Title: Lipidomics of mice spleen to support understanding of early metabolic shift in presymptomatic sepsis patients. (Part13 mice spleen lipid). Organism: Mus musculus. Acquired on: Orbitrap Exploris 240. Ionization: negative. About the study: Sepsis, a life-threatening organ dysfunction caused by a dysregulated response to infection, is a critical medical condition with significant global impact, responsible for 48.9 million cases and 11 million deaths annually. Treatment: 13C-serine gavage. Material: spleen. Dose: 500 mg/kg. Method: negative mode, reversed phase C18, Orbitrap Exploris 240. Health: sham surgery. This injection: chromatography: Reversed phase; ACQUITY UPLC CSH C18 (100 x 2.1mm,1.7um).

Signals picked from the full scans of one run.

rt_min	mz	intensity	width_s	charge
0.76	225.025	1.4e6	4	-
0.76	538.061	1.2e6	4	1
0.76	574.038	1.1e6	4	1
0.76	226.007	1.0e6	3	1
0.76	433.964	8.5e5	5	1
0.76	240.059	7.4e5	4	-
0.76	227.005	7.0e5	3	-
0.76	529.165	6.0e5	3	1
0.76	203.087	6.0e5	9	-
0.76	421.226	5.1e5	3	-
0.76	241.056	4.7e5	4	-
0.76	493.242	4.1e5	12	1
0.76	487.112	4.1e5	3	-
0.76	351.074	3.2e5	3	-
0.76	548.091	3.1e5	3	-
0.76	404.150	3.1e5	3	-
0.76	578.033	2.7e5	4	-
0.76	397.003	2.3e5	3	-
0.76	203.074	2.2e5	8	-
0.76	459.202	2.0e5	3	-
0.76	382.949	1.9e5	5	-
0.76	353.013	1.9e5	4	-
0.77	503.084	1.4e6	4	1
0.77	381.986	5.7e5	5	1
0.77	338.984	4.2e5	5	-
0.77	339.056	3.3e5	5	1
0.77	375.024	3.0e5	5	-
0.77	475.197	2.3e5	3	-
0.78	431.027	1.2e6	3	1
0.78	321.982	1.2e6	5	1
0.78	530.043	6.5e5	5	1
0.78	405.011	6.1e5	5	-
0.78	608.036	6.1e5	5	1
0.78	449.951	4.8e5	3	1
0.78	261.115	4.7e5	3	-
0.78	459.980	4.0e5	3	1
0.78	451.969	2.4e5	6	-
0.78	365.089	2.0e5	5	-
0.78	670.251	1.7e5	5	-
0.79	297.153	7.7e5	6	1
0.79	423.936	6.2e5	6	1
0.79	371.957	5.9e5	5	1
0.79	327.034	5.6e5	6	1
0.79	396.959	4.5e5	3	-
0.79	399.035	4.2e5	6	1
0.79	301.006	3.5e5	3	-
0.79	377.947	3.5e5	4	1
0.79	461.019	3.5e5	3	-
0.79	371.041	3.4e5	4	-
0.79	328.956	3.3e5	4	-
0.79	505.048	3.1e5	4	-
0.79	293.177	1.8e5	7	-
0.79	476.011	1.6e5	7	-
0.80	371.066	1.0e6	5	1
0.80	293.087	3.1e5	4	-
0.80	386.930	2.0e5	5	-
0.81	549.090	1.4e6	3	1
0.81	568.015	1.2e6	3	1
0.81	367.918	3.8e5	6	1
0.81	502.859	2.8e5	20	-
0.81	417.962	2.2e5	5	-
0.82	451.016	7.0e5	4	-
0.82	285.065	7.0e5	3	-
0.82	415.086	5.5e5	4	1
0.82	818.110	4.9e5	2	-
0.82	391.963	4.1e5	3	-
0.82	283.066	3.6e5	3	-
0.82	401.993	3.2e5	4	-
0.82	375.035	3.1e5	4	-
0.82	459.912	2.7e5	5	-
0.82	407.933	2.6e5	4	-
0.82	461.909	2.6e5	4	-
0.82	820.108	2.5e5	2	-
0.82	367.987	2.3e5	4	-
0.82	622.053	2.3e5	3	1
0.82	277.184	2.3e5	10	-
0.82	469.021	2.2e5	3	-
0.82	612.023	2.1e5	3	1
0.82	445.041	1.9e5	3	-
0.82	565.012	1.6e5	7	-
0.83	429.987	9.1e5	3	-
0.83	401.898	7.5e5	4	1
0.83	399.901	5.8e5	4	1
0.83	603.991	5.4e5	3	1
0.83	417.046	4.2e5	3	-
0.83	413.923	3.8e5	4	-
0.83	469.941	3.5e5	4	1
0.83	682.054	2.6e5	4	1
0.83	434.010	1.8e5	3	-
0.83	393.961	1.7e5	3	-
0.85	487.993	9.1e5	7	1
0.85	530.086	5.3e5	3	-
0.85	511.162	4.8e5	3	-
0.85	540.115	4.1e5	3	-
0.85	494.109	2.7e5	3	-
0.86	317.101	1.3e6	3	1
0.86	325.996	5.4e5	3	-
0.86	336.025	5.3e5	3	-
0.86	309.174	4.7e5	3	-
0.86	414.995	3.5e5	6	-
